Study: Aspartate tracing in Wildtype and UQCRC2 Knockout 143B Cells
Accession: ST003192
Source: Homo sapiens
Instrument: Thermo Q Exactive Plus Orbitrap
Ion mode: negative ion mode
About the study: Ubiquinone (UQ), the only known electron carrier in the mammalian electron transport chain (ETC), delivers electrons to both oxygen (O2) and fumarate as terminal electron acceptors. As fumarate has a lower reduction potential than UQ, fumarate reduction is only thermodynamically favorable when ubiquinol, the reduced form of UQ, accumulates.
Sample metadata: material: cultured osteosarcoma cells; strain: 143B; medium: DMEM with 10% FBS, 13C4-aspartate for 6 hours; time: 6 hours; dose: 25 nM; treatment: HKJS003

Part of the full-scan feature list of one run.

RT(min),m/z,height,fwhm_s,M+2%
4.88,190.071,5.4e5,14,-
4.88,216.087,2.5e5,16,-
4.91,130.086,3.9e5,4,-
4.93,115.075,1.8e6,36,-
4.96,181.049,5.3e5,17,-
4.96,101.059,3.2e5,32,-
4.98,121.028,8.6e5,12,-
5.05,94.979,7.2e5,26,-
5.10,166.053,2.5e6,186,-
5.10,143.070,3.4e5,10,-
5.10,129.054,2.7e5,7,-
5.15,128.034,6.4e5,12,-
5.17,89.023,2.8e6,6,-
5.17,121.028,8.3e5,6,-
5.22,93.033,3.5e6,38,-
5.22,160.060,3.3e5,17,-
5.22,91.021,2.5e5,65,-
5.27,89.023,1.3e7,12,-
5.27,143.070,3.1e5,7,-
5.30,129.091,2.0e6,45,-
5.30,143.106,1.4e6,35,-
5.32,101.059,3.1e5,19,-
5.34,130.086,1.2e7,36,-
5.39,187.041,2.5e5,13,-
5.44,89.023,1.5e7,10,-
5.44,94.979,8.0e5,17,-
5.54,129.037,2.7e5,6,-
5.56,94.979,8.5e5,10,-
5.56,143.070,3.1e5,6,-
5.56,121.039,2.7e5,44,-
5.58,101.059,3.0e5,12,-
5.61,115.075,1.8e6,29,-
5.66,217.082,1.7e6,19,1
5.66,237.091,3.5e5,17,-
5.71,150.016,3.0e5,25,-
5.71,107.035,3.0e5,20,-
5.73,141.091,2.6e5,170,-
5.75,121.028,9.2e5,35,-
5.78,128.034,2.5e7,17,1
5.78,339.122,3.5e5,20,-
5.81,279.059,6.7e5,16,2
5.85,148.042,9.3e5,17,-
5.85,213.012,4.9e5,20,-
5.87,208.028,4.8e5,16,-
5.87,146.965,2.9e5,9,-
5.87,107.035,2.5e5,7,-
5.90,203.082,2.0e6,19,-
5.95,143.070,3.6e5,23,-
5.95,129.054,2.9e5,7,-
5.97,115.075,1.7e6,73,-
5.97,143.106,1.4e6,42,-
5.97,123.044,8.8e5,81,-
5.97,179.988,6.1e5,355,-
5.97,187.071,5.1e5,17,-
5.97,101.059,3.0e5,12,-
5.99,121.039,2.7e5,29,-
6.02,106.040,1.4e6,15,-
6.02,107.035,4.6e5,9,-
6.02,109.039,2.9e5,22,-
6.02,132.055,2.8e5,15,-
6.02,116.034,2.5e5,7,-
6.04,129.091,1.9e6,90,-
6.04,116.927,2.4e5,41,-
6.07,143.070,3.4e5,7,-
6.09,116.034,3.5e5,4,-
6.12,74.023,3.7e5,19,-
6.12,98.023,3.0e5,59,-
6.12,91.021,2.6e5,67,-
6.14,146.045,3.6e6,17,-
6.19,116.927,2.4e5,6,-
6.21,94.979,1.3e6,35,-
6.24,137.034,4.8e5,17,-
6.24,143.070,3.1e5,4,-
6.24,93.044,2.7e5,16,-
6.36,143.070,3.2e5,16,-
6.38,116.927,2.8e5,12,-
6.38,121.039,2.6e5,28,-
6.48,129.054,2.8e5,39,-
6.50,94.979,1.5e6,26,-
6.55,123.044,8.4e5,20,-
6.55,172.957,5.9e5,92,-
6.58,121.028,8.9e5,52,-
6.58,143.070,3.4e5,13,-
6.58,117.074,2.6e5,20,-
6.60,91.021,2.5e5,77,-
6.63,116.070,4.8e6,16,-
6.63,154.946,3.8e5,93,-
6.70,89.023,8.0e5,9,-
6.72,151.025,5.6e5,19,-
6.77,94.979,1.4e6,33,-
6.79,143.070,3.1e5,4,-
6.79,116.927,2.7e5,7,-
6.82,76.969,6.1e5,112,-
6.87,114.055,5.0e5,13,-
6.89,123.044,8.7e5,29,-
6.89,143.070,3.0e5,16,-
6.92,101.059,2.9e5,14,-
6.94,89.023,6.6e5,9,-
6.96,202.048,7.0e5,23,-
6.96,170.996,3.3e5,99,-
6.99,101.023,2.5e5,119,-
7.01,180.065,9.4e6,17,-
7.01,93.033,3.1e6,14,-
7.01,383.122,1.6e6,14,3
7.02,391.154,1.1e6,17,-
7.02,354.031,5.8e5,14,6
7.02,399.096,3.6e5,14,7
7.04,166.053,1.4e6,6,-
7.08,212.023,7.6e5,16,4
7.13,89.023,6.2e5,9,-
7.13,107.035,3.4e5,6,-
7.18,101.059,2.9e5,39,-
7.23,123.044,8.2e5,6,-
7.25,166.053,2.0e6,42,-
7.28,115.075,1.7e6,58,-
7.28,94.979,1.5e6,20,-
7.35,89.023,6.2e5,6,-
7.38,143.070,3.2e5,13,-
7.40,121.028,8.5e5,6,-
7.42,106.040,1.6e6,6,-
7.42,109.039,3.6e5,6,-
7.42,132.055,2.9e5,6,-
7.42,145.050,2.8e5,6,-
7.42,83.024,2.7e5,6,-
7.45,367.105,3.1e5,13,-
7.47,135.029,2.6e6,17,-
7.50,89.023,6.4e5,10,-
7.55,245.043,1.8e6,12,2
7.57,305.044,3.3e5,31,-
7.59,116.927,3.5e5,52,-
7.67,94.979,1.5e6,22,-
7.67,121.028,8.9e5,25,-
7.69,181.071,2.1e6,12,-
7.72,121.039,2.5e5,26,-
7.74,93.033,2.9e6,26,-
7.74,76.969,5.2e5,14,-
7.79,208.934,3.8e5,12,-
7.79,132.866,3.6e5,7,-
7.79,136.890,3.4e5,6,-
7.81,197.807,5.1e5,14,-
7.81,195.810,3.8e5,16,-
7.81,199.804,2.5e5,16,-
7.84,217.047,2.1e6,12,35
7.86,165.039,4.7e5,12,-
7.86,96.968,2.6e5,12,-
7.86,290.088,2.7e5,9,-
7.88,157.035,2.5e5,19,-
7.93,96.968,4.3e5,4,-
7.96,171.005,3.9e6,16,1
7.96,308.098,1.6e6,13,-
7.96,256.095,1.2e6,14,2
7.96,318.095,1.1e6,14,2
7.96,197.021,9.5e5,14,-
7.96,78.958,5.2e5,23,-
7.96,329.005,2.7e5,14,66
7.96,275.054,3.4e5,19,-
7.98,119.053,5.2e5,9,-
8.03,292.072,5.7e6,14,32
8.03,549.174,5.4e5,16,-
8.03,242.079,1.1e7,14,1
8.05,118.050,1.3e7,16,-
8.05,74.023,1.3e6,17,-
8.08,130.061,3.4e5,6,-
8.10,347.074,7.2e5,17,-
8.12,196.064,2.6e5,32,-
8.15,215.032,1.9e7,20,35
8.15,154.061,2.3e6,24,-
8.15,162.841,1.1e6,10,-
8.15,96.968,1.0e6,21,-
8.15,164.838,9.7e5,10,-
8.15,168.042,8.2e5,13,-
8.15,130.061,4.8e5,7,-
8.15,246.057,4.4e5,33,41
8.15,166.834,4.4e5,10,-
8.17,195.050,2.4e6,17,-
8.17,88.039,1.3e6,13,-
8.17,208.934,5.6e5,10,-
8.17,165.836,4.9e5,16,-
8.17,163.839,4.9e5,16,-
8.17,98.965,2.6e5,29,-
8.18,346.055,6.5e5,13,-
8.20,92.926,3.2e5,17,-
8.20,698.078,4.6e5,13,-
8.22,576.030,5.6e5,11,31
8.22,307.114,4.1e5,12,2
8.24,540.053,2.3e6,15,-
8.24,109.039,2.9e5,6,-
8.27,80.915,6.8e5,22,-
8.27,78.917,5.5e5,24,-
8.27,132.866,4.4e5,37,-
8.27,160.841,3.9e5,33,-
8.27,162.838,3.5e5,32,-
8.27,134.864,2.5e5,45,-
8.27,101.070,2.4e5,6,-
8.27,367.104,3.0e5,17,-
8.29,134.893,1.3e6,37,-
8.29,218.066,7.4e5,14,-
8.29,136.890,4.4e5,33,-
8.29,145.054,2.9e5,10,-
8.30,349.077,2.4e5,7,52
8.31,662.101,9.2e5,11,-
8.31,203.019,7.2e5,11,35
8.31,166.053,4.5e5,26,-
8.34,139.983,3.7e5,16,-
8.36,325.125,4.4e5,13,-
8.37,313.113,9.1e5,9,2
8.37,459.169,3.8e5,10,12
8.39,145.061,7.8e7,14,1
8.39,127.050,8.5e6,14,4
8.39,146.064,4.7e6,14,-
8.39,109.039,6.1e5,14,-
8.39,146.058,6.1e5,14,-
8.39,493.119,2.5e5,9,40
8.41,125.034,3.9e5,16,-
8.41,101.071,3.9e5,10,-
8.41,116.070,3.9e5,23,-
8.43,145.055,4.7e5,10,-
8.46,130.086,6.8e5,13,-
8.46,106.040,5.9e5,6,-
8.46,292.058,4.6e5,10,5
8.48,124.006,3.3e7,13,5
8.48,115.075,1.3e6,11,-
8.48,79.956,1.1e6,13,-
8.48,271.004,8.9e5,10,10
8.48,487.177,3.2e5,10,-
8.48,125.005,2.9e5,13,-
8.49,466.123,1.5e6,10,3
8.50,121.028,8.3e5,50,-
8.50,302.099,2.4e5,13,-
8.51,231.061,1.3e6,14,-
8.51,249.021,3.9e5,9,-
8.53,188.055,1.8e7,14,1
8.53,144.065,9.2e5,14,-
8.53,170.045,7.2e5,14,-
8.53,191.065,4.1e5,14,-
8.56,341.108,5.2e5,15,-
8.58,431.090,5.2e6,10,8
8.60,261.072,8.2e5,13,-
8.65,96.968,4.0e6,6,-
8.65,122.984,2.4e5,6,-
8.67,78.957,4.0e6,6,-
8.67,102.055,6.7e5,10,-
8.67,306.094,3.3e5,16,-
8.67,254.078,2.8e5,15,-
8.67,306.091,2.8e5,14,-
8.67,95.960,2.7e5,6,-
8.68,308.081,8.4e5,16,-
8.70,309.086,1.0e6,16,5
8.70,134.046,2.5e5,21,-
8.70,272.088,1.6e6,16,-
8.72,306.076,4.5e7,16,4
8.72,89.023,5.2e5,18,-
8.72,288.065,4.4e5,15,4
8.72,121.039,2.7e5,38,-
8.74,168.042,3.5e6,17,-
8.74,218.035,1.0e6,16,33
8.74,104.034,7.5e5,7,-
8.74,76.968,3.8e5,9,-
8.74,123.901,3.1e5,57,-
8.75,489.142,2.7e5,13,-
8.77,129.037,4.8e5,9,-
8.77,114.018,4.1e5,7,-
8.79,78.958,6.5e6,7,-
8.79,244.059,2.7e6,14,2
8.79,122.984,8.1e5,16,-
8.79,95.960,5.8e5,13,-
8.79,74.023,4.9e5,9,-
8.79,152.010,4.4e5,16,-
8.79,280.035,4.1e5,11,-
8.79,228.063,3.3e5,16,-
8.81,182.058,6.8e6,16,-
8.81,115.075,1.5e6,10,-
8.81,214.048,1.1e6,16,-
8.81,131.044,3.6e5,7,-
8.81,146.038,3.1e5,10,-
8.84,158.125,9.0e5,9,-
8.84,132.029,3.3e5,6,-
8.86,130.086,8.3e5,16,-
8.86,116.070,4.9e5,24,-
8.86,101.059,2.8e5,69,-
8.86,107.035,2.7e5,6,-
8.87,329.111,5.1e5,13,-
8.88,146.045,7.4e7,16,1
8.88,102.055,8.7e6,11,-
8.88,121.028,8.3e5,14,-
8.88,147.042,2.9e5,16,-
8.88,105.065,2.7e5,17,-
8.91,174.040,3.9e7,16,1
8.91,128.034,1.6e7,16,1
8.91,130.050,2.9e6,16,-
8.91,93.033,2.9e6,4,-
8.91,149.055,2.5e6,16,-
8.91,88.039,1.6e6,10,-
8.91,156.029,4.9e5,16,-
8.91,131.044,4.6e5,10,-
8.91,133.060,3.5e5,16,-
8.93,178.053,4.4e6,16,-
8.93,91.049,6.3e5,6,-
8.93,146.039,5.4e5,11,-
8.93,89.023,5.2e5,23,-
8.93,103.058,4.6e5,14,-
8.93,177.050,4.0e5,14,-
8.93,112.039,3.2e5,17,-
8.93,143.070,3.1e5,63,-
8.96,315.080,3.5e5,11,3
8.98,131.081,5.8e5,17,-
9.00,93.033,2.9e6,30,-
9.00,115.075,1.5e6,24,-
9.00,174.087,3.1e5,17,-
9.03,130.086,9.4e5,17,-
9.03,115.002,7.5e5,20,-
9.05,88.039,2.6e6,9,-
9.08,132.029,1.9e7,16,2
9.08,136.042,9.9e6,14,-
9.08,91.049,1.2e6,14,-
9.08,94.979,1.1e6,11,-
9.08,119.016,3.0e5,10,-
9.08,426.022,8.1e5,19,-
9.10,135.039,5.6e5,16,-
9.12,171.005,8.1e5,13,-
9.17,166.053,4.6e5,39,-
9.22,313.044,2.5e5,13,-
9.24,302.533,3.0e5,16,-
9.27,210.028,8.1e5,16,-
9.27,166.053,4.8e5,6,-
9.27,613.139,4.4e5,17,8
9.27,609.083,1.6e6,14,5
9.29,606.074,1.3e7,14,7
9.29,130.086,9.4e5,7,-
9.32,78.958,2.0e6,4,-
9.32,116.070,5.1e5,44,-
9.32,89.023,4.7e5,16,-
9.36,117.018,1.1e6,10,-
9.36,129.018,4.9e5,17,-
9.39,96.968,2.6e6,20,-
9.39,168.989,2.1e6,15,-
9.39,338.988,1.9e6,10,3
9.39,78.958,1.9e6,12,-
9.39,147.029,1.6e6,16,-
9.39,398.955,5.0e5,10,3
9.39,246.967,4.3e5,16,-
9.39,268.916,2.8e5,12,-
9.39,380.944,2.5e5,10,-
9.41,73.028,2.8e5,19,-
9.44,115.075,1.6e6,22,-
9.44,130.086,8.3e5,23,-
9.44,116.927,2.6e5,19,-
9.44,476.074,4.4e5,15,-
9.46,121.039,2.9e5,32,-
9.46,115.039,2.4e5,89,-
9.49,106.040,5.4e5,9,-
9.49,76.969,4.9e5,43,-
9.51,94.979,1.3e6,23,-
9.51,143.070,3.3e5,6,-
9.51,275.125,4.0e5,13,-
9.53,166.053,7.2e5,19,-
9.53,146.045,7.0e5,12,-
9.53,116.927,3.3e5,10,-
9.53,154.061,3.0e5,15,-
9.53,194.905,3.0e5,16,-
9.53,145.060,2.4e5,6,-
9.61,145.013,1.4e6,13,-
9.61,101.023,1.1e6,16,-
9.61,173.008,5.4e5,12,-
9.66,229.011,9.0e5,10,-
9.68,78.958,8.2e6,4,-
9.68,334.879,8.3e5,35,-
9.68,314.905,4.2e5,32,-
9.68,216.928,4.1e5,73,-
9.70,412.869,3.0e5,29,-
9.73,96.968,2.1e7,7,-
9.73,115.075,1.5e6,4,-
9.75,106.040,7.5e5,6,-
9.75,107.035,2.7e5,6,-
9.76,259.022,5.4e5,22,-
9.78,93.033,3.0e6,33,-
9.78,292.923,1.6e6,20,-
9.78,143.106,1.3e6,110,-
9.78,121.028,8.9e5,52,-
9.78,390.900,4.4e5,16,-
9.78,610.799,3.3e5,16,7
9.78,414.845,4.4e6,14,2
9.78,512.822,1.7e6,16,5
9.80,96.968,2.7e7,12,1
9.80,78.958,2.0e7,10,-
9.80,194.945,1.2e7,17,-
9.80,176.935,1.1e7,16,-
9.80,158.924,1.3e6,16,-
9.80,316.868,2.7e5,14,-
9.80,221.059,1.0e6,15,4
9.82,137.026,1.4e6,6,-
9.82,333.059,3.6e5,17,3
9.82,121.039,3.2e5,63,-
9.85,168.989,1.7e6,17,-
9.85,89.023,7.7e5,22,-
9.92,121.028,9.8e5,20,-
9.92,128.034,8.0e5,14,-
9.92,136.023,4.3e5,6,-
9.95,78.958,1.2e7,7,-
9.97,133.013,2.8e7,16,2
